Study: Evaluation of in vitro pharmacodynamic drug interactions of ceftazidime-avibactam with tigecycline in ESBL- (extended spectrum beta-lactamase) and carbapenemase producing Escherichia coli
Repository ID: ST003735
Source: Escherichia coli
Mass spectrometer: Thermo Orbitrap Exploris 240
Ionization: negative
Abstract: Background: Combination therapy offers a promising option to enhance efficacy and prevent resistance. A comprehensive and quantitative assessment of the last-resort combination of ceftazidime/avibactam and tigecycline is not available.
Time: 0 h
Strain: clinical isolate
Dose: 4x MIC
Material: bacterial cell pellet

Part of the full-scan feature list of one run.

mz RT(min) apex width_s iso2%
342.240 1.95 7.3e5 8 -
66.010 1.95 1.1e5 4 -
378.217 1.96 4.3e5 7 29
405.236 1.96 3.3e5 7 -
180.924 1.96 1.8e5 52 -
241.120 1.96 1.8e5 18 -
390.181 1.96 1.2e5 20 -
141.017 1.97 1.2e6 5 -
167.837 1.97 8.8e5 31 -
208.935 1.97 1.8e5 24 -
417.200 1.98 1.4e5 21 -
133.052 1.98 1.0e5 6 -
232.925 1.98 1.0e5 60 -
147.012 1.99 1.0e5 7 -
109.041 2.01 3.3e5 6 -
124.052 2.01 2.4e5 6 -
107.036 2.01 2.0e5 6 -
82.041 2.01 1.8e5 4 -
132.057 2.01 1.6e5 6 -
171.068 2.01 1.6e5 3 -
145.052 2.01 1.4e5 6 -
163.063 2.01 1.3e5 5 -
120.057 2.01 1.2e5 6 -
157.052 2.01 1.1e5 4 -
121.052 2.01 1.1e5 3 -
186.079 2.01 1.0e5 4 -
194.974 2.01 1.0e5 4 -
172.063 2.01 8.9e4 6 -
61.018 2.02 2.2e6 12 -
171.832 2.04 3.1e5 34 -
376.165 2.04 2.5e5 17 31
173.829 2.04 1.4e5 44 -
329.153 2.04 1.4e5 29 -
338.161 2.05 2.4e5 8 -
277.156 2.05 9.5e4 6 -
403.184 2.06 2.6e5 15 -
136.863 2.06 2.5e5 16 -
320.074 2.07 1.0e5 4 -
61.018 2.08 2.1e6 3 -
179.038 2.08 1.2e5 67 -
293.055 2.08 9.9e4 5 -
106.041 2.09 2.0e6 3 -
124.992 2.10 1.3e6 2 -
171.068 2.11 1.3e5 6 -
121.030 2.11 1.3e5 25 -
203.940 2.11 1.2e5 6 -
186.079 2.11 1.1e5 4 -
157.052 2.11 1.1e5 4 -
65.999 2.11 9.4e4 6 -
159.068 2.11 9.3e4 4 -
143.072 2.13 4.9e5 9 -
145.052 2.13 2.1e5 5 -
107.036 2.13 2.1e5 6 -
132.057 2.13 1.8e5 4 -
118.041 2.13 1.3e5 7 -
130.041 2.13 1.3e5 6 -
123.057 2.13 9.6e4 4 -
148.052 2.13 9.2e4 5 -
61.018 2.15 2.2e6 5 -
156.991 2.15 3.2e5 26 -
248.080 2.15 2.6e5 14 -
419.175 2.15 1.4e5 6 -
125.991 2.15 9.9e4 5 -
141.017 2.16 1.3e6 14 -
480.203 2.16 6.1e5 4 6
466.187 2.16 6.0e5 5 4
126.987 2.16 5.8e5 4 -
209.969 2.16 5.6e5 6 -
272.972 2.16 4.6e5 4 8
96.960 2.16 3.6e5 5 -
288.946 2.16 1.7e5 4 -
392.089 2.16 1.1e5 6 -
354.204 2.18 1.4e5 19 -
61.018 2.19 2.2e6 7 -
343.177 2.19 1.1e5 8 -
299.187 2.20 9.3e4 8 -
115.040 2.21 6.2e5 4 -
165.023 2.21 1.3e5 6 -
497.168 2.21 1.1e5 15 -
60.019 2.22 1.0e5 3 -
126.953 2.24 4.5e5 4 -
107.036 2.24 1.9e5 6 -
130.041 2.24 1.1e5 9 -
133.052 2.24 1.0e5 6 -
132.057 2.25 1.5e5 8 -
171.068 2.25 1.5e5 3 -
115.040 2.26 1.0e6 5 -
203.940 2.26 1.2e5 8 -
141.017 2.27 1.2e6 4 -
106.041 2.28 2.2e6 4 -
61.018 2.28 2.1e6 3 -
134.047 2.28 8.2e5 4 -
165.056 2.28 2.1e5 12 -
145.052 2.28 1.4e5 5 -
189.113 2.29 1.3e5 7 -
146.966 2.30 5.3e5 10 -
197.043 2.31 1.4e5 8 -
231.946 2.31 1.2e5 7 -
61.018 2.33 2.1e6 5 -
134.047 2.33 1.1e6 10 -
136.863 2.34 2.1e5 6 -
243.172 2.35 3.6e5 11 -
131.072 2.36 3.9e5 19 -
65.015 2.37 1.7e6 2 -
83.025 2.37 1.4e6 2 -
66.010 2.37 2.4e5 2 -
92.025 2.37 2.3e5 2 -
124.052 2.37 2.2e5 2 -
145.052 2.37 1.9e5 2 -
107.036 2.37 1.8e5 2 -
132.057 2.37 1.7e5 2 -
131.036 2.37 1.7e5 2 -
65.999 2.37 1.6e5 2 -
107.045 2.37 1.4e5 6 -
130.041 2.37 1.4e5 2 -
120.057 2.37 1.2e5 2 -
116.026 2.37 1.1e5 2 -
157.052 2.37 1.1e5 6 -
122.036 2.37 9.3e4 2 -
67.030 2.37 9.2e4 3 -
82.030 2.37 9.0e4 2 -
61.018 2.39 2.1e6 4 -
372.160 2.39 9.7e4 8 -
84.951 2.41 1.5e5 2 -
329.085 2.42 1.1e6 8 -
309.171 2.42 5.8e5 12 -
61.018 2.44 2.2e6 9 -
326.111 2.44 2.1e6 7 1
82.954 2.44 1.1e6 3 -
73.030 2.44 1.0e6 16 -
266.090 2.44 7.4e5 7 -
117.997 2.44 1.3e5 6 -
141.017 2.45 1.3e6 17 -
84.951 2.45 3.8e5 4 -
156.991 2.45 3.2e5 12 -
312.095 2.45 2.7e5 8 -
136.863 2.45 2.2e5 12 -
167.932 2.45 9.4e4 5 -
73.030 2.48 1.1e6 5 -
159.068 2.49 9.3e4 2 -
133.992 2.50 1.8e6 2 -
171.068 2.50 1.0e5 4 -
135.031 2.51 7.2e5 9 -
146.966 2.51 4.9e5 11 -
80.965 2.53 1.5e5 7 -
146.966 2.54 4.9e5 3 -
156.991 2.54 3.2e5 27 -
374.173 2.54 1.0e5 8 -
61.018 2.55 2.1e6 4 -
65.015 2.55 1.0e6 6 -
83.025 2.55 9.8e5 2 -
107.045 2.55 1.1e5 4 -
686.972 2.56 1.1e5 98 -
61.018 2.58 2.1e6 3 -
170.833 2.59 1.3e5 14 -
146.966 2.60 6.4e5 4 -
61.018 2.61 2.0e6 2 -
171.832 2.61 2.2e5 17 -
169.834 2.62 5.3e5 6 -
132.057 2.62 1.0e5 7 -
73.030 2.63 1.1e6 8 -
121.030 2.64 3.4e5 29 -
94.995 2.64 2.1e5 7 -
107.036 2.65 1.3e5 5 -
124.052 2.65 1.2e5 6 -
145.052 2.65 1.1e5 5 -
107.045 2.65 9.3e4 5 -
202.109 2.66 2.3e5 7 -
146.966 2.67 6.0e5 4 -
121.030 2.68 7.8e5 3 -
61.018 2.71 2.1e6 4 -
185.082 2.71 2.3e5 15 -
173.082 2.72 1.3e5 26 -
136.863 2.73 2.0e5 4 -
376.165 2.74 5.4e5 11 31
340.188 2.75 1.0e6 10 -
403.184 2.75 6.7e5 11 -
227.093 2.75 1.1e5 15 -
71.014 2.77 2.3e5 7 -
217.034 2.77 1.6e5 11 -
379.101 2.78 4.0e5 7 -
65.015 2.78 3.9e5 4 -
341.192 2.78 1.6e5 11 -
61.018 2.79 2.3e6 7 -
121.030 2.79 1.9e6 7 -
73.030 2.80 1.1e6 13 -
309.026 2.80 3.1e5 9 12
232.930 2.80 1.2e5 8 -
192.990 2.80 1.1e5 11 -
234.928 2.80 9.5e4 7 -
293.052 2.81 6.6e5 8 -
220.009 2.81 3.3e5 13 -
136.028 2.81 1.5e5 9 -
61.018 2.82 2.1e6 3 -
115.004 2.83 8.3e5 8 -
171.008 2.83 1.9e5 10 -
234.957 2.83 9.7e4 9 -
71.014 2.84 2.9e5 11 -
136.863 2.84 1.8e5 18 -
146.966 2.85 6.2e5 4 -
